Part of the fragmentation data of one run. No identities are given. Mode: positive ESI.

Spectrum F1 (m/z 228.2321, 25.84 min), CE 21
strong (>30%): 228.2320
medium (5-30%): 155.1622 72.0657

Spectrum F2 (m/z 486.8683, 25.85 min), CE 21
strong (>30%): 233.1292 219.8673 106.8817 98.1237 87.0683 63.9014

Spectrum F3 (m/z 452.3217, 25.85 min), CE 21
strong (>30%): 341.1508 245.7685 229.0853 223.5225 192.3118 117.7281 70.5477 50.8635

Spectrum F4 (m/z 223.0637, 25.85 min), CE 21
strong (>30%): 223.0634 203.0854
medium (5-30%): 190.9064 149.0233 148.1883 113.0828 81.9844

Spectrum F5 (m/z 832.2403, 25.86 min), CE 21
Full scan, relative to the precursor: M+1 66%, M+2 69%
strong (>30%): 832.2411 355.0700
medium (5-30%): 669.4554 415.0384 359.0281 299.0620 281.0515 239.0946 221.0841 149.0447

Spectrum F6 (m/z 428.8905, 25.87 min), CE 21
strong (>30%): 359.0291 341.0178 203.0855
medium (5-30%): 232.9652 119.8539 98.9840 68.0639

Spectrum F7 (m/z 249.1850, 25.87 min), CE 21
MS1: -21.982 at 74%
strong (>30%): 249.1849
medium (5-30%): 237.0035 131.8779 108.0157 96.0375 88.8692 58.9165 50.0782

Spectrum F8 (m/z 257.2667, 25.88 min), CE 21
strong (>30%): 257.2671
medium (5-30%): 229.2211 110.1258

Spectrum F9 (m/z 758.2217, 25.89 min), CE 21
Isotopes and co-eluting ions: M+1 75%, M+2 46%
strong (>30%): 758.2211 299.0617
medium (5-30%): 503.1083 429.0897 415.0368 359.0277 355.0699 281.0511 239.0943 167.0554

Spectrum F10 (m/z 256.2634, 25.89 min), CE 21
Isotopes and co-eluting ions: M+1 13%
strong (>30%): 256.2635
medium (5-30%): 194.0095
weak (<5%): 200.1253 180.1433 148.0906 88.0753 85.0531

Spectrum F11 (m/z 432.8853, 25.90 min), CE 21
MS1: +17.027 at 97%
strong (>30%): 203.0849
medium (5-30%): 432.8838 359.4234 354.7750 267.2719 236.7408 189.1550 84.1041 84.0083 58.9214

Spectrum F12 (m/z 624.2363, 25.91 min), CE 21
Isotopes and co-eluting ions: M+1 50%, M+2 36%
strong (>30%): 624.2368 221.0847 203.0859
medium (5-30%): 505.9445 350.6952 295.1039 175.1457 138.0368 132.0998 93.9510

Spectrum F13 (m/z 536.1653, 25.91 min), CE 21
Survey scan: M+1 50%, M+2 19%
strong (>30%): 536.1646 299.0623
medium (5-30%): 401.4857 167.8663 99.9873 98.8874 75.9070 69.9090

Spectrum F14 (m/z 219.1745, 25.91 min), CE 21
strong (>30%): 219.1742
medium (5-30%): 161.1850 160.1970 48.9220
weak (<5%): 119.0976

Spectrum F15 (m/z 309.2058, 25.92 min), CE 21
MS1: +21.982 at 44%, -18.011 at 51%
strong (>30%): 309.2051 159.8459 106.9047 52.9679

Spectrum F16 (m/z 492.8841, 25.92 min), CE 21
strong (>30%): 492.8849 158.9642 102.1277
medium (5-30%): 392.0789 356.2036 326.8950 190.8204 185.0787 146.8797

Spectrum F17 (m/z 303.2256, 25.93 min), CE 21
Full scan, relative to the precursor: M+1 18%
strong (>30%): 217.7027 191.7078 139.3206 132.9656 125.8058 114.2097 102.1278 95.8298 71.9185 67.2599

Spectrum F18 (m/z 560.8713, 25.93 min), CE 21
strong (>30%): 203.0854
medium (5-30%): 475.4783 370.1903 334.3500 327.7584 318.8254 307.1443 260.1083 249.0543 158.9638

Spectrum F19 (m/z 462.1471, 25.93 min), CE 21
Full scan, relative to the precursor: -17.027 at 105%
strong (>30%): 440.1294 335.0679 185.8923 141.0032 140.9710 131.8422 113.0641 102.9646 73.8931 66.0325

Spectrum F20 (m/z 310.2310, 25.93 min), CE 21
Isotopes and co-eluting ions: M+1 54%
strong (>30%): 310.2309 207.1859
medium (5-30%): 218.1488 150.1173 125.1074

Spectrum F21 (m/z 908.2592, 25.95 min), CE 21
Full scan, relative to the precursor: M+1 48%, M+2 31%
strong (>30%): 202.0777
medium (5-30%): 337.5068 258.6760 155.6447 146.0388 140.5875 122.4363 112.3980 108.1329 99.1416

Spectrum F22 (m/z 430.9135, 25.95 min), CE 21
strong (>30%): 202.0774 158.9642 98.9842
medium (5-30%): 376.9620 356.8946 317.2764 210.9502 208.9532 64.9776 53.0597

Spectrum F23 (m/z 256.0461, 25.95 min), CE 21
strong (>30%): 256.0457 202.0778 194.0089
medium (5-30%): 125.0401 51.9009

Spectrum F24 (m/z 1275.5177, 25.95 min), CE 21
strong (>30%): 202.0774
medium (5-30%): 978.3633 724.5580 655.6740 624.9724 262.0169 203.0851 136.1036 132.9039

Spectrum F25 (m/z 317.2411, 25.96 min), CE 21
strong (>30%): 202.0778 102.1278
medium (5-30%): 294.3563 243.9881 185.0670 104.1414

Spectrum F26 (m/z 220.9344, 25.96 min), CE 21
strong (>30%): 202.0777 90.9766
medium (5-30%): 220.9347 203.0819 197.0102 165.1958 160.2005 63.0742 57.0700 51.0481

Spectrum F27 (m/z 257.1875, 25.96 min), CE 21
strong (>30%): 257.1876 202.0779
medium (5-30%): 243.0333 239.9221

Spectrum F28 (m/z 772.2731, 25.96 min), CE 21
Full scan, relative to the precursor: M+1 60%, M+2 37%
strong (>30%): 772.2690 202.0774
medium (5-30%): 679.7494 373.1379 354.3065 229.1835 177.1283

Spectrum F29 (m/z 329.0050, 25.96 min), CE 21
strong (>30%): 202.0780
medium (5-30%): 281.2663 203.0850 130.8859 72.0061

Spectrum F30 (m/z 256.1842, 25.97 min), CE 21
strong (>30%): 256.1842
medium (5-30%): 202.0776 194.0093
weak (<5%): 238.8661 189.8213 164.2012 85.0379 73.0971 52.9380

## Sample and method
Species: Homo sapiens; human cytomegalovirus
Mass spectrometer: Thermo Orbitrap Exploris 240
This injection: treatment: HCMV infection with phosphonoacetic acid; dose: 100 ug/mL; strain: primary human foreskin fibroblasts (HFF); material: cultured primary fibroblast cells; time: 72 hours post infection; method: positive mode, reversed phase C18
Project: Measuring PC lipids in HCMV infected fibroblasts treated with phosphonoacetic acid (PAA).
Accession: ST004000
